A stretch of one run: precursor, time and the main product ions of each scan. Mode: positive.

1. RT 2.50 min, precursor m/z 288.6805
70.0685:17
71.0697:7
110.0726:100
111.0755:12
116.0718:22
147.1119:8
178.1399:31
179.1323:9
190.0784:8
197.9965:9
206.1326:7
223.1570:45
224.1653:8
251.1487:14

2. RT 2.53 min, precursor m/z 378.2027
70.0662:23
86.0966:30
157.0633:76
167.0818:100
175.0714:17
184.1089:17
195.0776:29
201.1307:19
203.0729:20
212.1056:81
229.1566:55
309.1477:46
310.1383:17
316.1439:19

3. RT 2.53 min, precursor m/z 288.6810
70.0676:22
93.0462:12
95.0648:11
110.0723:100
116.0728:18
151.1203:10
178.1347:60
179.1288:7
183.1463:7
206.1288:8
223.1564:79
224.1597:15
233.1364:8
251.1522:30

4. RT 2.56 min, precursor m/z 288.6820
70.0666:7
84.0759:3
86.0983:4
93.0461:5
95.0590:3
110.0726:100
111.0747:4
116.0736:17
178.1340:69
179.1386:4
206.1273:5
223.1559:61
224.1573:8
251.1527:12

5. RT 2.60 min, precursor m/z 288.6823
70.0660:9
86.0966:8
93.0433:4
95.0621:11
110.0729:100
116.0723:17
166.0610:5
178.1340:55
179.1396:5
183.1504:6
223.1561:59
224.1602:7
251.1485:22
252.1552:4

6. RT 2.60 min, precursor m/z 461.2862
70.0655:10
98.0594:8
169.1340:33
170.1360:7
197.1335:13
223.1589:7
251.1425:11
263.1390:100
264.1423:19
360.1952:37
361.1975:12
364.2194:14
365.2098:14
374.1797:7

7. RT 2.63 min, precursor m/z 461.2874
70.0660:13
110.0719:8
167.1208:6
169.1344:22
170.1387:8
195.1183:7
197.1291:16
198.1272:7
245.1279:7
263.1405:100
264.1415:21
360.1929:69
361.1945:20
362.1916:10

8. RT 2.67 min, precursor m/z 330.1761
84.0465:26
102.0536:23
118.0901:21
120.0826:34
141.1016:27
152.0964:36
169.1001:100
217.1331:60
229.1176:30
245.1289:71
270.1582:69
271.1637:25
298.1601:59
316.1589:25

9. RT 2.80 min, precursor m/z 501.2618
133.0626:14
136.0762:24
155.0816:44
183.1514:31
213.0885:33
217.1361:21
230.1144:100
233.1297:29
245.1281:18
252.1347:29
261.1264:15
301.1893:15
337.2234:53
365.2247:21

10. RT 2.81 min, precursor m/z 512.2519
136.0750:91
155.0837:59
217.1363:100
230.1123:33
261.1196:33
273.1325:19
308.6656:20
310.1680:21
359.2094:42
360.2079:26
381.6771:19
394.1912:36
422.1913:24
506.2830:29

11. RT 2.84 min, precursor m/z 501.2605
155.0799:45
183.1516:42
213.0858:31
217.1313:23
230.1158:100
231.1123:14
233.1315:14
240.1727:13
245.1270:15
252.1327:24
261.1273:25
301.1902:15
337.2236:31
365.2197:18

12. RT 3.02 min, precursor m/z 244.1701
130.0716:9
145.0166:6
159.0681:49
160.0719:30
172.0761:18
184.0772:17
185.0836:5
186.0909:9
199.0832:7
242.1563:5
244.1704:100

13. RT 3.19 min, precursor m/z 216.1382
131.0767:7
146.0624:6
159.0680:58
160.0697:13
170.0634:6
171.0355:9
173.0923:14
174.9758:7
180.0627:5
184.0696:28
185.0811:14
186.1015:4
187.0661:5
216.1382:100

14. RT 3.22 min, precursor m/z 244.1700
102.0970:6
120.0445:4
130.0714:7
131.0765:5
158.0538:5
159.0670:49
160.0734:13
172.0801:20
178.1260:6
180.9272:5
184.0730:15
185.0862:12
242.1534:6
244.1691:100

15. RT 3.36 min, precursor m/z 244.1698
120.0097:4
146.0623:4
158.0632:6
159.0679:42
160.0718:9
172.0755:16
173.0816:6
183.0685:4
184.0735:13
185.0748:4
198.0905:4
215.0920:6
224.9466:5
244.1702:100

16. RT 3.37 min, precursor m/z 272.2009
144.0510:9
158.0600:11
159.0679:67
169.0986:9
172.0760:37
173.0837:20
184.0747:45
185.0774:18
199.0905:10
207.0577:11
232.1154:15
234.9597:10
270.1902:82
272.2024:100

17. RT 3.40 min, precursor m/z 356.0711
179.0661:19
181.0712:18
207.0571:100
219.0224:18
225.0668:41
237.0414:30
238.0374:12
253.0456:37
255.0436:37
256.0401:13
262.0544:22
273.0575:82
274.0561:12
281.0226:14

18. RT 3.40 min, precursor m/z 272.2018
159.0672:50
160.0636:9
168.0757:8
172.0732:23
179.0598:11
184.0751:32
185.0817:12
196.0636:8
207.0551:17
211.0943:8
225.0707:10
237.0354:10
270.1862:26
272.2013:100

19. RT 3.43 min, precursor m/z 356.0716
179.0591:53
181.0775:15
207.0543:66
208.0612:16
219.0303:20
225.0638:57
237.0372:29
253.0399:32
255.0446:42
256.0534:21
273.0571:100
274.0565:12
275.0565:14
277.0547:11

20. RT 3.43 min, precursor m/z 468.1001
179.0671:9
183.1117:5
207.0551:27
225.0640:12
237.0374:12
244.0442:4
244.1691:23
245.1810:5
247.0490:100
253.0473:46
255.0430:5
262.0463:9
264.0550:4
273.0564:17

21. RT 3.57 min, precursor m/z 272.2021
120.0446:3
158.0590:4
159.0692:33
168.0973:3
172.0770:20
175.0683:3
184.0747:25
185.0835:22
186.0975:6
188.0760:4
199.1009:3
208.0769:3
270.1875:54
272.2021:100

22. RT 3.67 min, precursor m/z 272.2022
158.0566:4
159.0673:48
160.0759:7
168.0806:7
169.0954:3
172.0777:22
173.0726:6
184.0762:32
185.0828:33
186.0916:4
198.0968:5
200.1007:4
270.1847:46
272.2032:100

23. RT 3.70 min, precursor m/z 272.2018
130.0670:2
144.1045:2
146.0586:3
159.0672:47
160.0727:5
168.0813:7
172.0750:21
173.0826:11
178.0836:2
184.0770:29
185.0819:19
186.0889:8
270.1865:29
272.2021:100

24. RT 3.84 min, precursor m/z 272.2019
130.0662:3
158.0601:2
159.0701:34
160.0742:3
168.0819:4
172.0751:16
173.0823:5
184.0759:23
185.0843:24
186.0898:3
198.0955:3
200.1001:2
270.1872:35
272.2025:100

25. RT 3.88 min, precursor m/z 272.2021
158.0649:2
159.0683:23
160.0717:5
167.0737:1
168.0830:5
172.0764:13
173.0780:3
174.0866:1
184.0761:27
185.0825:15
186.0883:7
198.0903:3
270.1853:30
272.2029:100

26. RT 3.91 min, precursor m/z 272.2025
158.0624:2
159.0690:49
160.0728:10
168.0810:8
172.0758:17
173.0803:5
184.0758:37
185.0834:23
186.0897:8
198.0930:5
199.0978:2
200.1099:2
270.1861:42
272.2019:100

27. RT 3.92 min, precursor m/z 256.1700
144.0507:13
159.0681:86
162.0494:20
170.0611:18
172.0775:83
175.0603:31
184.0770:100
186.0577:48
198.1036:14
203.0595:20
231.9402:18
252.9460:15
253.9506:16
256.1670:34

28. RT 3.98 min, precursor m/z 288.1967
145.0469:6
159.0708:16
162.0532:8
172.0780:14
175.0623:15
176.0646:6
184.0752:12
186.0548:6
188.0710:13
189.0820:7
198.0893:10
200.0994:5
286.1769:38
288.1957:100

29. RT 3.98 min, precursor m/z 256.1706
130.0639:10
146.0727:9
147.0651:25
159.0683:100
160.0736:17
169.0899:12
172.0776:27
173.0833:8
174.0806:15
175.0594:43
184.0753:53
185.0824:52
186.0586:56
256.1735:32

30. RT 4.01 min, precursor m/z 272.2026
158.0641:3
159.0685:33
160.0714:4
168.0806:6
172.0760:22
173.0790:4
176.0646:1
184.0769:19
185.0815:18
186.0883:9
198.0941:1
200.1130:1
270.1857:32
272.2013:100

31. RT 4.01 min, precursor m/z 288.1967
146.0620:12
147.0651:19
159.0687:35
172.0764:13
175.0626:34
176.0646:19
184.0755:10
186.0601:17
188.0724:11
189.0711:10
198.0874:14
200.0705:8
286.1910:26
288.1935:100

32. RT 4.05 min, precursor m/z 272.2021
159.0689:31
160.0713:7
168.0783:6
172.0750:20
173.0815:4
174.0911:2
184.0759:31
185.0826:15
186.0885:5
188.0721:1
198.0896:3
200.1128:2
270.1862:33
272.2017:100

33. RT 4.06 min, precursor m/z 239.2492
97.9915:5
98.0835:6
111.0905:10
193.0735:5
194.0830:19
195.0893:7
204.0325:7
223.2191:9
227.0735:5
239.2484:100

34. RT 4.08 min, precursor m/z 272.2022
120.0444:2
130.0640:3
159.0690:38
160.0715:5
168.0826:3
172.0762:24
173.0809:7
184.0753:25
185.0833:19
186.0887:8
198.0904:3
200.1090:2
270.1863:33
272.2018:100

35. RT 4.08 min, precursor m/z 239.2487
111.1040:6
159.0651:9
184.0700:6
193.0761:6
194.0831:17
197.0733:5
203.0414:7
216.9970:5
222.0779:6
223.0859:7
226.0793:8
239.2491:100

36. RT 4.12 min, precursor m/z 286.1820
158.0591:10
159.0647:53
160.0731:20
162.0612:12
172.0801:24
174.0537:14
175.0616:27
183.0750:8
184.0752:30
185.0779:18
198.0979:29
226.1309:10
284.1986:22
286.1859:100

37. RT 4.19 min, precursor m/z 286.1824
146.0621:13
158.0634:19
159.0684:73
162.0523:23
172.0779:14
175.0641:29
183.0623:18
184.0763:70
185.0837:20
186.0598:14
198.0918:47
212.1076:19
284.1983:31
286.1837:100

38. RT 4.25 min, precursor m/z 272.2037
158.0607:2
159.0687:35
160.0731:7
168.0811:5
172.0764:23
173.0805:5
184.0768:35
185.0823:23
186.0906:10
187.0931:1
198.0923:3
199.0972:1
270.1864:45
272.2030:100

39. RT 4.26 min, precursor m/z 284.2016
147.0680:14
159.0686:100
160.0753:34
168.0803:15
172.0797:38
174.0547:19
183.0629:34
184.0717:43
185.0863:16
186.0594:21
198.0915:52
199.1013:15
200.0805:15
284.2024:72

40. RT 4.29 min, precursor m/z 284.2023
116.0487:17
159.0688:100
160.0736:19
172.0737:32
175.0614:18
183.0665:22
184.0757:31
185.0847:34
198.0893:77
199.0942:18
200.0854:13
226.1172:13
227.1214:13
284.2013:88

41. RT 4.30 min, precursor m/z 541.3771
159.0811:2
270.1870:100
271.1895:18
272.0363:3
272.2010:76
273.1994:10
291.0616:2
323.0737:2
421.0071:2
446.8562:2

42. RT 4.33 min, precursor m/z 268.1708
158.0610:3
159.0685:28
160.0762:2
168.0806:12
172.0765:19
173.0832:6
183.0672:3
184.0767:100
185.0845:56
186.0905:13
198.0917:8
199.1019:4

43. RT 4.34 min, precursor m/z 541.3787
186.0906:3
270.1863:78
271.1879:13
272.2026:100
273.2040:16
315.8399:2
355.0844:2
388.9083:2

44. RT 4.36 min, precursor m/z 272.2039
130.0687:1
158.0634:2
159.0693:34
160.0734:5
168.0798:4
172.0760:21
173.0809:4
184.0767:29
185.0821:15
186.0901:7
198.0915:3
199.0970:2
270.1874:43
272.2030:100

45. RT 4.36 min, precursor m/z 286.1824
159.0672:39
160.0737:14
162.0546:20
172.0771:19
175.0615:13
183.0675:14
184.0755:36
185.0835:18
188.0714:10
198.0910:53
199.0956:9
212.1079:10
240.1422:10
286.1820:100

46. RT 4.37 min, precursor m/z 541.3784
270.1852:100
271.1866:18
272.2013:52
273.2062:9
286.1828:2

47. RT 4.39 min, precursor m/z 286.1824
146.0570:10
158.0607:16
159.0686:61
162.0548:29
172.0758:25
175.0622:48
183.0680:19
184.0751:31
185.0831:13
188.0722:14
198.0914:40
199.0993:10
284.2011:33
286.1826:100

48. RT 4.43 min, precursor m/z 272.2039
130.0659:1
158.0616:1
159.0696:25
160.0724:5
168.0817:4
172.0767:20
173.0817:5
175.0623:2
184.0775:29
185.0831:16
186.0896:5
198.0915:2
270.1880:36
272.2040:100

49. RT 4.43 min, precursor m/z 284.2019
159.0680:54
160.0735:11
172.0757:28
173.0804:9
175.0634:37
183.0714:12
184.0764:19
185.0880:15
186.0575:45
188.0715:11
198.0908:30
200.0787:10
212.1144:9
284.2023:100

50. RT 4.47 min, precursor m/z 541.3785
270.1873:71
271.1895:14
272.2032:100
273.2058:14

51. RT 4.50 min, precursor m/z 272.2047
158.0601:1
159.0698:26
160.0725:5
168.0814:1
172.0768:17
173.0816:3
174.0860:1
184.0767:9
185.0829:5
186.0902:3
270.1866:10
272.2047:100

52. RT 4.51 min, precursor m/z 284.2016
146.0575:14
147.0653:27
159.0689:100
160.0717:30
169.0819:14
172.0787:89
173.0857:21
175.0628:58
184.0755:73
186.0588:55
188.0726:20
198.0919:30
200.1005:16
284.2003:92

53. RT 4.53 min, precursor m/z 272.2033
145.0547:1
158.0601:2
159.0686:31
160.0729:6
168.0829:3
172.0754:13
173.0791:4
175.0607:2
184.0754:16
185.0815:10
186.0848:4
198.0923:2
270.1862:27
272.2019:100

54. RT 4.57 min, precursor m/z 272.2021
145.0529:2
158.0600:2
159.0676:50
160.0718:4
168.0832:3
172.0762:19
173.0803:6
175.0613:7
184.0753:24
185.0818:16
186.0916:4
188.0782:2
270.1863:32
272.2011:100

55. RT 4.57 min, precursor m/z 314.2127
146.0619:10
158.0616:25
159.0672:35
160.0778:17
172.0738:25
175.0593:16
176.0704:10
184.0756:12
188.0750:10
198.0908:9
199.1005:14
212.1068:11
227.0857:13
314.2118:100

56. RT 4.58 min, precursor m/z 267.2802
98.9845:10
125.0609:12
140.0548:14
159.0649:21
168.0875:13
173.0870:12
184.0758:100
185.0826:77
186.0903:12
192.0410:9
198.0918:17
199.1005:12
227.0541:8
267.2795:68

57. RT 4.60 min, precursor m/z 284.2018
146.0603:17
159.0703:27
160.0772:9
172.0780:28
174.0491:12
175.0617:44
183.0682:8
184.0755:39
185.0844:27
186.0574:100
188.0722:18
198.0965:10
200.0692:8
284.2016:92

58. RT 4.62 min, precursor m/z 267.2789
112.1073:12
130.0640:15
149.0195:10
159.0650:36
167.0737:15
168.0783:41
172.0795:23
173.0834:10
184.0749:100
185.0842:51
186.0948:7
230.0995:10

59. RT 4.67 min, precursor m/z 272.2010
158.0614:7
159.0705:55
160.0726:8
168.0821:8
169.0766:4
172.0756:29
173.0817:11
175.0574:6
184.0752:56
185.0812:27
186.0911:11
214.1300:4
270.1872:50
272.1996:100

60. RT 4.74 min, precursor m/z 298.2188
159.0679:44
160.0730:7
172.0767:45
173.0824:5
183.0715:4
184.0770:7
185.0854:6
186.0908:4
196.0782:4
198.0912:4
210.0922:14
211.0972:4
296.2007:29
298.2185:100

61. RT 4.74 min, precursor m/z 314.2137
158.0627:10
159.0682:41
160.0751:8
162.0550:6
172.0764:31
175.0643:9
184.0756:14
186.0908:7
188.0691:8
198.0908:12
216.1003:9
296.1996:8
312.2353:6
314.2123:100

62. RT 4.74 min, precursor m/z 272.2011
157.9978:4
158.1901:4
159.0709:22
169.0901:4
172.0769:18
173.0751:5
175.0598:5
184.0745:15
185.0848:18
186.0836:4
187.0831:4
188.0723:4
270.1876:24
272.2020:100

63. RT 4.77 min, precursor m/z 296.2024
159.0672:42
160.0686:9
172.0766:64
173.0861:12
183.0705:21
184.0767:40
185.0819:33
186.0882:11
196.0771:9
197.0812:13
198.0922:9
210.0914:38
212.1036:7
296.2014:100

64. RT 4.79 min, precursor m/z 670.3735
85.0253:27
129.0629:25
203.0960:22
211.1332:49
290.0732:22
301.1304:20
315.1065:100
333.1251:24
381.2615:66
409.1645:31
492.8377:21
503.2517:29
527.3167:61
561.2806:21

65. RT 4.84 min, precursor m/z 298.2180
159.0674:26
160.0807:2
168.0816:4
172.0780:17
173.0811:3
184.0753:29
185.0831:13
186.0900:7
196.0748:2
198.0948:4
210.0917:5
211.1019:5
296.2046:3
298.2191:100

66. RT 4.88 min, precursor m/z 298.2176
159.0700:23
160.0731:3
168.0786:5
172.0756:15
173.0852:7
184.0771:38
185.0815:19
186.0914:7
198.0903:7
210.0931:8
211.0959:3
214.1268:2
296.2036:11
298.2178:100

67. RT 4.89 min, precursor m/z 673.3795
84.0467:6
211.1284:10
315.1074:60
333.1188:8
381.2574:100
382.2545:12
409.0617:7
503.2566:25
519.2332:6
527.3173:12
528.3102:8
589.0758:7
660.1593:9
673.3839:66

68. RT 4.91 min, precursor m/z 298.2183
158.0659:2
159.0690:31
160.0752:2
168.0792:3
169.0839:2
172.0771:26
173.0839:5
184.0765:41
185.0839:24
186.0924:11
187.0930:2
198.0913:5
296.2054:2
298.2181:100

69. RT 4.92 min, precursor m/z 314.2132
146.0611:12
159.0668:24
162.0543:7
172.0759:14
174.0544:8
175.0619:36
184.0723:26
185.0792:8
186.0860:8
188.0724:14
189.0746:12
198.0940:15
312.2338:29
314.2135:100

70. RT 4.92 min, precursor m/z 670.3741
171.1420:21
203.0258:23
211.1317:31
245.0334:30
315.1065:96
323.1337:16
331.1497:21
357.1833:28
381.2607:100
391.1885:17
503.2465:29
527.3179:29
537.2245:46
543.2897:20

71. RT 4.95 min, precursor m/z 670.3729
171.0609:23
171.1396:18
211.1333:39
305.1212:20
315.1082:100
329.1293:20
333.1130:21
357.1845:19
381.2623:80
409.1726:27
503.2502:47
527.3234:29
537.2332:29
543.2812:21

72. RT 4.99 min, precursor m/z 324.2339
128.0511:7
158.0618:9
159.0673:10
160.0796:14
170.0944:6
172.0735:19
184.0746:20
185.0854:14
186.0912:7
198.0901:24
199.0981:10
200.1025:14
210.0951:6
324.2332:100

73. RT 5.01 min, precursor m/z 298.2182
130.0638:1
159.0684:18
168.0784:3
172.0761:13
173.0838:2
184.0756:33
185.0826:22
186.0906:5
198.0922:6
199.0932:1
212.1008:1
214.1250:2
296.2030:1
298.2173:100

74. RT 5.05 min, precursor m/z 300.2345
158.0589:1
159.0689:15
160.0712:3
168.0794:1
172.0760:14
173.0807:2
184.0757:13
185.0827:7
186.0898:4
198.0907:2
214.1255:1
228.1390:1
298.2182:30
300.2340:100

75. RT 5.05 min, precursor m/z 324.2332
159.0701:34
160.0739:16
172.0740:28
173.0825:15
183.0671:5
184.0753:17
185.0814:40
186.0906:8
198.0911:39
199.0992:25
203.0229:5
225.1109:6
258.1730:5
324.2318:100

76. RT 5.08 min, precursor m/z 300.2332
145.0509:2
159.0683:20
160.0751:3
168.0802:6
172.0761:17
173.0807:2
184.0770:17
185.0837:17
186.0879:7
187.0863:2
198.0881:3
298.2173:47
298.3447:3
300.2317:100

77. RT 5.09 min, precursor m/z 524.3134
169.0513:18
185.0051:17
211.1281:56
245.1106:17
263.0488:16
263.1151:23
287.1168:36
314.0861:17
357.1862:100
379.2387:17
381.2597:43
415.2333:16
416.2340:29
433.2388:19

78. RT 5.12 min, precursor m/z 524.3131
85.0292:18
187.0580:23
191.0269:13
211.1300:79
221.0343:14
227.0928:15
269.1542:13
287.1060:15
289.1078:14
305.1254:14
337.0820:18
357.1924:100
381.2629:75
415.2469:15

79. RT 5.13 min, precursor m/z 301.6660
91.0525:28
134.9948:32
159.0682:78
160.0635:24
172.0790:100
174.0492:26
184.0787:30
185.0746:45
186.0768:27
188.0695:37
214.1181:24
227.0832:28
248.9376:25
299.2144:87

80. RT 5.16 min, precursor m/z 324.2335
159.0671:39
160.0780:10
168.0798:7
172.0743:52
173.0821:17
183.0655:8
184.0751:30
185.0804:17
186.0939:10
198.0928:25
242.1560:11
307.1889:7
322.2155:10
324.2313:100

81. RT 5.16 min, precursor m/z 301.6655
85.0312:53
159.0699:100
160.0717:38
172.0766:79
174.0830:37
179.0631:38
184.0748:32
188.0784:37
200.1005:49
212.2350:57
227.0834:37
241.2047:46
245.1109:69
299.2266:54

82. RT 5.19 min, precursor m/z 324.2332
159.0689:12
168.0805:4
172.0754:30
173.0807:5
183.0684:6
184.0763:20
185.0805:10
186.0894:9
190.0264:4
198.0916:31
199.0965:7
224.1129:4
225.1089:4
324.2310:100

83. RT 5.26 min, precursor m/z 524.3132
169.0570:21
191.0270:24
203.0234:24
211.1313:54
212.1328:25
245.1084:30
263.1200:21
287.1102:30
305.1323:22
317.1293:20
357.1866:100
381.2600:51
391.1689:24
411.1914:24

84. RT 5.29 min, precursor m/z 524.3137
85.0286:12
135.1186:14
159.0011:22
211.1292:82
221.1010:14
227.0948:12
245.0969:23
263.0454:13
263.1157:35
305.1278:17
357.1907:100
381.2616:91
409.1719:17
415.2401:21

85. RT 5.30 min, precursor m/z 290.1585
80.0120:6
110.0720:5
171.0354:5
175.0661:19
188.0699:4
189.0436:8
209.0822:4
221.1011:7
227.0968:12
231.0873:4
245.1071:12
263.1237:6
287.1899:6
288.1958:100

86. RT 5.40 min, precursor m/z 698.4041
85.0295:20
129.0531:21
153.1328:13
185.0114:25
245.0297:16
291.1494:15
305.1265:21
315.1073:58
317.1251:16
409.2928:100
503.2422:24
519.2094:18
555.3478:44
565.2502:12

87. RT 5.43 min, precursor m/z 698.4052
127.0363:20
129.0558:27
143.8368:20
153.1248:28
211.1221:49
219.0113:24
291.1601:22
315.1074:100
331.1342:25
409.2943:89
503.2386:23
531.2702:31
537.2187:20
555.3373:20

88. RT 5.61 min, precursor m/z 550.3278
169.0483:15
171.1357:27
185.0058:14
203.0222:16
203.1019:19
211.1289:64
221.0351:17
245.1097:16
263.0437:20
271.1222:17
287.1268:14
305.1333:30
357.1917:100
407.2790:96

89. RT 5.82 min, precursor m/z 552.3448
169.0527:20
185.0141:25
187.0572:29
211.1339:59
239.1634:28
245.1110:22
263.0545:31
273.1347:29
305.1288:19
317.1216:18
357.1880:100
385.2217:52
409.2938:80
443.2657:24

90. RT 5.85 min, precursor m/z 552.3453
71.0535:27
87.0412:11
153.1351:20
211.1326:58
219.0206:13
255.1203:14
273.1413:22
287.1205:15
300.1247:13
348.1522:11
357.1941:51
385.2259:15
409.2964:100
443.2664:22

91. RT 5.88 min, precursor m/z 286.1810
130.0641:10
147.0704:21
155.0632:11
175.0680:30
176.0637:24
184.0702:13
186.0584:38
187.0546:11
188.0723:20
198.0949:14
200.0644:25
202.0748:11
237.1532:13
286.1805:100

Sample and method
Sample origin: Pseudomonas aeruginosa
MS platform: microTOF LC
Preparation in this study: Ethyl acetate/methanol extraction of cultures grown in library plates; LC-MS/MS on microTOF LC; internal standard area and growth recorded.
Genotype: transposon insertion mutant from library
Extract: ethyl acetate/methanol
Strain: PA14
Dataset: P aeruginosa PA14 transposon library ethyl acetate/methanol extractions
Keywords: proteomics
Repository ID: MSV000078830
